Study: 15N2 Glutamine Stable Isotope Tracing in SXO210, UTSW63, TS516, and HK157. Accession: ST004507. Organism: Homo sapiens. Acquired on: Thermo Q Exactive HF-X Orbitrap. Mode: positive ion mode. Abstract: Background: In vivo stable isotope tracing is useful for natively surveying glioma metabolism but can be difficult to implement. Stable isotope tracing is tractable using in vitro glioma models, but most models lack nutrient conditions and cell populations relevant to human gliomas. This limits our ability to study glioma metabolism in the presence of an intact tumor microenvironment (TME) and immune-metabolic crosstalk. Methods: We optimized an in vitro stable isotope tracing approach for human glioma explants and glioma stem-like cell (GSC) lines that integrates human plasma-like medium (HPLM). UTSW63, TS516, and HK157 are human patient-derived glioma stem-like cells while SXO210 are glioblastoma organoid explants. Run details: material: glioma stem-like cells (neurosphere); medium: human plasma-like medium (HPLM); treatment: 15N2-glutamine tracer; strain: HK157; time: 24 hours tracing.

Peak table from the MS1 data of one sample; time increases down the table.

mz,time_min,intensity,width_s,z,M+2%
310.973,7.79,1.0e5,3,-,-
537.910,7.79,1.0e5,3,-,-
466.843,7.79,1.0e5,3,-,-
156.082,7.79,9.7e4,8,-,-
257.136,7.79,8.4e4,7,-,-
290.109,7.79,8.3e4,12,-,-
162.076,7.79,8.2e4,13,-,-
127.019,7.79,7.7e4,6,-,-
300.860,7.79,6.7e4,14,-,-
350.926,7.79,6.6e4,6,-,-
156.113,7.79,6.4e4,8,-,-
473.943,7.79,6.1e4,5,-,-
129.065,7.79,5.7e4,9,-,-
77.583,7.79,5.6e4,13,-,-
158.153,7.79,5.4e4,13,-,-
318.977,7.79,5.4e4,7,-,-
82.065,7.79,5.4e4,13,-,-
223.080,7.79,5.3e4,17,-,-
211.011,7.79,5.1e4,8,-,-
100.039,7.79,4.9e4,7,-,-
77.606,7.79,3.8e4,10,-,-
165.973,7.79,3.3e4,6,-,-
130.077,7.81,1.7e5,10,-,-
147.109,7.81,1.3e5,9,-,-
189.030,7.81,8.0e4,6,-,-
133.051,7.81,7.5e4,8,-,-
132.101,7.81,5.5e4,18,-,-
80.049,7.83,2.0e5,13,-,-
101.071,7.83,1.7e5,10,-,-
130.051,7.83,1.6e5,5,-,-
356.003,7.83,1.5e5,5,-,-
149.066,7.83,1.1e5,6,-,-
355.006,7.83,1.0e5,5,-,-
130.046,7.83,9.7e4,8,-,-
147.081,7.83,8.4e4,7,-,-
370.980,7.83,6.7e4,5,-,-
602.003,7.83,5.9e4,8,-,-
149.060,7.83,5.4e4,9,-,-
524.055,7.83,4.9e4,6,-,-
110.060,7.83,2.6e4,22,-,-
686.095,7.85,1.8e5,7,1,-
172.073,7.85,1.7e5,10,-,-
102.068,7.85,1.7e5,8,-,-
340.029,7.85,1.2e5,5,-,-
339.032,7.85,1.2e5,5,-,-
354.009,7.85,1.1e5,5,-,-
338.035,7.85,1.1e5,5,-,-
152.044,7.85,1.1e5,6,-,-
564.047,7.85,1.1e5,9,-,-
152.031,7.85,9.1e4,6,-,-
667.106,7.85,8.7e4,9,-,-
264.972,7.85,6.8e4,6,-,-
370.016,7.85,6.6e4,5,-,-
237.115,7.85,4.4e4,7,-,-
222.000,7.85,4.0e4,12,-,-
224.981,7.87,2.2e5,6,-,-
103.065,7.87,2.0e5,9,-,-
378.054,7.87,1.9e5,7,-,-
362.081,7.87,1.5e5,6,-,-
376.061,7.87,1.3e5,6,-,-
153.028,7.87,1.3e5,6,-,-
360.087,7.87,1.2e5,6,-,-
151.047,7.87,1.0e5,3,-,-
393.031,7.87,1.0e5,6,-,-
702.068,7.87,9.8e4,7,-,-
546.105,7.87,9.0e4,5,-,-
375.064,7.87,8.2e4,5,-,-
394.029,7.87,7.0e4,5,-,-
190.071,7.87,3.2e4,22,-,-
377.058,7.88,2.4e5,6,-,-
153.041,7.88,1.7e5,6,-,-
223.984,7.88,1.6e5,8,-,-
363.078,7.88,1.1e5,6,-,-
103.052,7.88,1.1e5,8,-,-
379.051,7.88,1.0e5,6,-,-
586.029,7.88,1.0e5,8,-,-
708.078,7.88,9.0e4,6,-,-
530.131,7.88,8.8e4,6,-,-
95.085,7.88,8.1e4,27,-,-
262.110,7.88,7.0e4,17,-,-
359.090,7.88,6.0e4,5,-,-
93.021,7.88,4.6e4,35,-,-
226.050,7.88,4.4e4,7,-,-
292.034,7.88,3.5e4,8,-,-
269.098,7.88,3.1e4,12,-,-
347.033,7.88,3.0e4,12,-,-
222.987,7.90,1.3e5,7,-,-
149.066,7.90,1.0e5,7,-,-
85.028,7.90,6.5e4,8,-,-
112.112,7.90,5.7e4,6,-,-
249.995,7.90,4.2e4,6,-,-
105.067,7.90,3.9e4,6,-,-
172.975,7.90,3.8e4,14,-,-
199.038,7.90,3.7e4,19,-,-
146.081,7.90,3.5e4,26,-,-
227.047,7.92,7.0e4,8,-,-
87.044,7.94,6.0e4,8,-,-
114.893,7.94,3.4e4,8,-,-
134.117,7.94,2.8e4,12,-,-
104.992,7.96,6.5e4,24,-,-
376.896,7.96,2.9e4,8,-,-
338.883,7.98,7.4e4,14,-,-
322.909,7.98,5.3e4,12,-,-
194.996,7.98,2.8e4,8,-,-
344.065,7.98,2.5e4,5,-,-
278.902,7.98,2.5e4,14,-,-
336.846,7.98,2.3e4,12,-,-
87.055,8.00,1.7e5,8,-,-
208.972,8.00,9.8e4,6,-,-
178.021,8.00,9.2e4,14,-,-
116.034,8.00,7.7e4,7,-,-
320.872,8.00,6.5e4,11,-,-
398.849,8.00,5.8e4,11,-,-
193.995,8.00,5.7e4,7,-,-
244.932,8.00,5.2e4,14,-,-
382.875,8.00,4.8e4,13,-,-
518.898,8.00,3.8e4,8,-,-
250.956,8.00,3.7e4,5,-,-
473.118,8.00,2.8e4,7,-,-
234.982,8.00,2.3e4,5,-,-
303.902,8.00,2.2e4,7,-,-
368.999,8.00,2.1e4,7,-,-
171.016,8.02,5.2e4,8,-,-
260.906,8.02,4.5e4,15,-,-
208.038,8.02,4.2e4,5,-,-
396.841,8.02,4.0e4,9,-,-
380.867,8.02,3.9e4,12,-,-
313.954,8.02,3.7e4,9,-,-
130.086,8.02,3.5e4,15,-,-
452.880,8.02,3.5e4,7,-,-
442.856,8.02,3.5e4,11,-,-
157.169,8.02,2.5e4,6,-,-
308.029,8.02,2.3e4,7,-,-
165.050,8.04,1.3e5,27,1,-
85.041,8.04,1.2e5,6,-,-
135.977,8.04,5.3e4,9,-,-
406.984,8.04,2.8e4,7,-,-
500.887,8.04,2.4e4,6,-,-
150.112,8.06,1.8e5,32,-,-
118.061,8.06,1.4e5,10,-,-
77.036,8.06,8.9e4,7,-,-
304.898,8.06,8.5e4,11,-,-
154.016,8.06,6.3e4,6,-,-
117.066,8.06,5.7e4,6,-,-
271.016,8.06,4.2e4,10,-,-
307.025,8.06,3.4e4,6,-,-
290.268,8.06,3.2e4,9,-,-
111.091,8.06,2.9e4,12,-,-
256.006,8.06,2.7e4,6,-,-
240.094,8.06,2.0e4,7,-,-
122.096,8.06,2.0e4,7,-,-
74.060,8.08,7.8e4,8,-,-
314.988,8.08,3.2e4,7,-,-
157.072,8.08,3.1e4,6,-,-
88.112,8.08,2.5e4,11,-,-
199.014,8.08,2.0e4,9,-,-
184.084,8.10,5.0e4,8,-,-
207.017,8.10,3.6e4,14,-,-
264.013,8.12,7.6e4,7,-,-
666.129,8.12,6.8e4,8,-,-
465.982,8.12,2.8e4,6,-,-
535.119,8.14,2.2e5,7,-,-
389.119,8.14,2.2e5,7,-,-
284.031,8.14,2.1e5,8,-,-
300.006,8.14,1.1e5,8,-,-
244.010,8.14,9.1e4,8,-,-
427.105,8.14,8.9e4,5,-,-
260.026,8.14,8.0e4,8,-,-
254.018,8.14,7.7e4,7,-,-
98.984,8.14,7.1e4,17,-,-
573.075,8.14,6.4e4,9,-,-
263.073,8.14,6.3e4,6,-,-
185.070,8.14,6.0e4,7,-,-
146.981,8.14,5.6e4,16,-,-
168.963,8.14,5.4e4,8,-,-
285.995,8.14,5.1e4,12,-,-
257.136,8.14,4.1e4,7,-,-
301.969,8.14,4.0e4,9,-,-
125.107,8.14,3.4e4,8,-,-
306.013,8.14,3.3e4,7,-,-
279.987,8.14,3.2e4,6,-,-
103.086,8.14,3.2e4,14,-,-
266.010,8.14,3.0e4,6,-,-
238.044,8.16,2.0e5,7,-,-
125.000,8.16,1.7e5,8,-,-
228.036,8.16,1.5e5,9,-,-
233.058,8.16,1.3e5,9,-,-
557.101,8.16,1.1e5,7,-,-
551.093,8.16,1.0e5,7,-,-
369.025,8.16,9.0e4,13,-,-
291.064,8.16,8.5e4,7,-,-
162.021,8.16,8.0e4,8,-,-
395.159,8.16,6.2e4,8,-,-
681.119,8.16,5.4e4,6,-,-
187.126,8.16,4.5e4,24,-,-
115.094,8.16,3.8e4,10,-,-
677.077,8.16,3.0e4,5,-,-
139.987,8.16,2.3e4,5,-,-
73.076,8.16,2.3e4,14,-,-
311.083,8.18,9.5e4,8,-,-
348.069,8.18,9.0e4,10,-,-
100.021,8.18,8.5e4,9,-,-
81.045,8.18,7.3e4,49,-,-
382.043,8.18,6.4e4,10,-,-
76.021,8.18,5.8e4,7,-,-
659.137,8.18,5.7e4,6,-,-
106.029,8.18,5.6e4,6,-,-
276.000,8.18,4.6e4,8,-,-
150.013,8.19,1.7e5,7,-,-
107.047,8.19,1.5e5,6,-,-
269.127,8.19,1.4e5,17,-,-
405.983,8.19,1.3e5,13,-,-
353.050,8.19,1.3e5,13,-,-
384.002,8.19,1.0e5,8,-,-
224.845,8.19,8.3e4,10,-,-
165.987,8.19,7.0e4,7,-,-
213.159,8.19,5.1e4,13,-,-
77.021,8.19,4.6e4,7,-,-
138.030,8.19,4.3e4,10,-,-
268.132,8.19,4.3e4,10,-,-
159.113,8.19,3.0e4,6,-,-
391.007,8.21,7.8e4,12,-,-
235.151,8.21,7.5e4,8,-,-
375.032,8.21,7.4e4,14,-,-
172.152,8.21,7.0e4,20,-,-
222.083,8.21,5.7e4,24,-,-
220.066,8.23,9.0e4,10,-,-
132.102,8.23,7.4e4,15,-,-
300.859,8.23,5.1e4,10,-,-
271.015,8.23,4.8e4,9,-,-
84.081,8.23,4.8e4,17,-,-
227.063,8.25,1.3e5,6,-,-
75.056,8.25,7.6e4,15,-,-
225.042,8.25,5.6e4,13,-,-
149.045,8.25,4.9e4,12,-,-
172.975,8.25,4.9e4,8,-,-
97.076,8.25,4.4e4,20,-,-
307.025,8.25,3.1e4,15,-,-
80.049,8.27,2.6e5,8,-,-
223.971,8.27,2.3e5,7,-,-
362.055,8.27,1.7e5,7,-,-
213.098,8.27,1.5e5,13,-,-
377.032,8.27,1.5e5,7,-,-
226.037,8.27,1.4e5,8,-,-
400.010,8.27,1.2e5,6,-,-
245.112,8.27,9.2e4,8,-,-
104.126,8.27,8.5e4,12,-,-
236.040,8.27,7.6e4,9,-,-
114.055,8.27,7.4e4,17,-,-
153.063,8.27,6.6e4,17,-,-
82.065,8.27,6.3e4,8,-,-
405.021,8.27,5.9e4,5,-,-
392.007,8.27,5.1e4,9,-,-
77.628,8.27,4.8e4,18,-,-
270.021,8.27,4.7e4,16,-,-
359.027,8.27,4.3e4,15,-,-
118.068,8.27,4.2e4,21,-,-
115.086,8.27,4.1e4,12,-,-
105.110,8.29,2.5e5,26,-,-
399.014,8.29,2.5e5,6,-,-
224.847,8.29,2.3e5,9,-,-
187.013,8.29,2.2e5,5,-,-
171.039,8.29,2.1e5,5,-,-
383.040,8.29,2.0e5,7,-,-
154.016,8.29,1.7e5,7,-,-
171.076,8.29,1.7e5,8,-,-
370.003,8.29,1.6e5,5,-,-
378.029,8.29,1.2e5,7,-,-
205.081,8.29,9.1e4,8,-,-
74.060,8.29,8.6e4,5,-,-
130.022,8.29,8.1e4,6,-,-
375.089,8.29,7.3e4,10,-,-
373.974,8.29,5.9e4,8,-,-
243.037,8.29,4.8e4,24,-,-
134.117,8.29,4.4e4,19,-,-
77.583,8.29,4.1e4,14,-,-
150.027,8.29,3.9e4,12,-,-
77.572,8.29,3.7e4,14,-,-
91.054,8.31,2.0e5,52,-,-
215.003,8.31,1.1e5,9,-,-
384.037,8.31,9.5e4,7,-,-
214.090,8.31,8.2e4,18,-,-
125.071,8.31,5.8e4,36,-,-
420.996,8.31,5.7e4,7,-,-
358.121,8.33,2.0e5,7,-,-
374.095,8.33,1.8e5,7,-,-
245.953,8.33,1.8e5,8,-,-
230.976,8.33,8.1e4,10,-,-
336.139,8.33,7.2e4,7,-,-
104.088,8.35,5.5e4,16,-,-
419.314,8.35,2.9e4,13,-,-
104.087,8.37,7.2e4,28,-,-
382.875,8.37,6.4e4,18,-,-
98.919,8.37,4.0e4,27,-,-
96.928,8.37,2.4e4,7,-,-
340.880,8.37,2.1e4,16,-,-
144.065,8.39,1.2e5,8,-,-
89.036,8.39,7.3e4,5,-,-
98.060,8.39,6.8e4,22,-,-
534.873,8.39,3.2e4,20,-,-
442.856,8.39,3.1e4,15,-,-
109.101,8.39,2.7e4,13,-,-
104.101,8.39,2.4e4,22,-,-
104.111,8.39,2.1e4,9,-,-
91.054,8.41,1.7e5,5,-,-
179.005,8.41,1.4e5,7,-,-
116.034,8.41,4.8e4,7,-,-
200.987,8.41,4.7e4,6,-,-
120.065,8.41,4.3e4,44,-,-
333.027,8.41,4.1e4,6,-,-
273.922,8.41,4.0e4,9,-,-
511.095,8.41,3.5e4,7,-,-
276.047,8.41,2.9e4,6,-,-
199.990,8.43,2.3e5,7,-,-
215.964,8.43,1.6e5,7,-,-
489.113,8.43,1.2e5,8,1,26
194.979,8.43,1.1e5,7,-,-
74.023,8.43,1.1e5,7,-,-
209.956,8.43,6.7e4,7,-,-
157.080,8.43,6.2e4,12,-,-
370.983,8.43,5.4e4,5,-,-
216.961,8.43,5.1e4,7,-,-
231.938,8.43,4.8e4,7,-,-
349.000,8.43,4.4e4,5,-,-
376.992,8.43,3.9e4,7,-,-
255.956,8.43,3.5e4,5,-,-
85.076,8.43,3.1e4,9,-,-
396.914,8.43,2.8e4,14,-,-
89.036,8.45,1.1e5,5,-,-
464.080,8.45,8.9e4,5,-,-
508.045,8.45,5.3e4,6,-,-
486.062,8.45,4.8e4,6,-,-
260.073,8.45,4.2e4,7,-,-
226.179,8.45,3.4e4,28,-,-
530.025,8.45,3.1e4,5,-,-
199.998,8.45,2.9e4,20,-,-
162.112,8.45,2.9e4,8,-,-
82.052,8.45,2.8e4,34,-,-
546.000,8.45,2.8e4,6,-,-
212.100,8.45,2.4e4,13,-,-
91.054,8.46,1.4e5,7,-,-
122.107,8.46,4.7e4,11,-,-
322.077,8.46,2.9e4,12,-,-
567.982,8.46,2.8e4,7,-,-
426.882,8.46,2.7e4,8,-,-
107.966,8.46,2.5e4,15,-,-
420.831,8.46,2.2e4,16,-,-
197.053,8.46,2.0e4,11,-,-
372.070,8.48,2.0e5,9,1,-
304.898,8.48,1.2e5,22,-,-
159.087,8.48,1.2e5,9,-,-
287.054,8.48,7.2e4,11,-,-
231.097,8.48,7.0e4,7,-,-
349.006,8.48,5.4e4,9,-,-
244.932,8.48,4.3e4,22,-,-
298.943,8.48,3.6e4,15,-,-
162.899,8.48,3.5e4,16,-,-
428.937,8.48,3.2e4,7,-,-
118.065,8.48,3.2e4,7,-,-
390.981,8.50,2.5e5,8,1,-
349.054,8.50,9.7e4,7,-,-
661.081,8.50,9.6e4,7,-,-
412.963,8.50,7.4e4,9,-,-
396.989,8.50,6.6e4,8,-,-
293.097,8.50,6.4e4,11,-,-
335.036,8.50,5.7e4,12,-,-
683.061,8.50,5.5e4,8,-,-
305.016,8.50,4.1e4,11,-,-
285.118,8.50,3.4e4,7,-,-
337.886,8.50,3.0e4,12,-,-
727.025,8.50,2.9e4,6,-,-
326.999,8.50,2.7e4,5,-,-
164.092,8.50,2.6e4,7,-,-
224.908,8.50,2.4e4,8,-,-
319.876,8.50,2.4e4,20,-,-
217.081,8.52,1.1e5,9,-,-
205.081,8.52,5.3e4,13,-,-
406.955,8.52,4.5e4,7,-,-
375.936,8.52,4.3e4,13,-,-
328.080,8.52,3.9e4,12,-,-
294.876,8.52,3.8e4,14,-,-
310.112,8.52,3.4e4,7,-,-
371.036,8.52,3.3e4,8,-,-
705.043,8.52,3.3e4,7,-,-
115.094,8.52,3.0e4,25,-,-
354.857,8.52,2.9e4,15,-,-
517.902,8.52,2.4e4,13,-,-
452.878,8.52,2.4e4,21,-,-
266.865,8.52,2.3e4,19,-,-
338.341,8.52,2.1e4,15,-,-
315.066,8.54,2.0e5,8,1,-
112.895,8.54,9.2e4,20,-,-
104.109,8.54,8.2e4,14,-,-
320.872,8.54,7.9e4,26,-,-
346.019,8.54,7.1e4,8,-,-
337.048,8.54,6.8e4,12,-,-
398.849,8.54,5.6e4,23,-,-
255.037,8.54,3.3e4,4,-,-
184.919,8.54,3.2e4,26,-,-
396.841,8.54,3.0e4,15,-,-
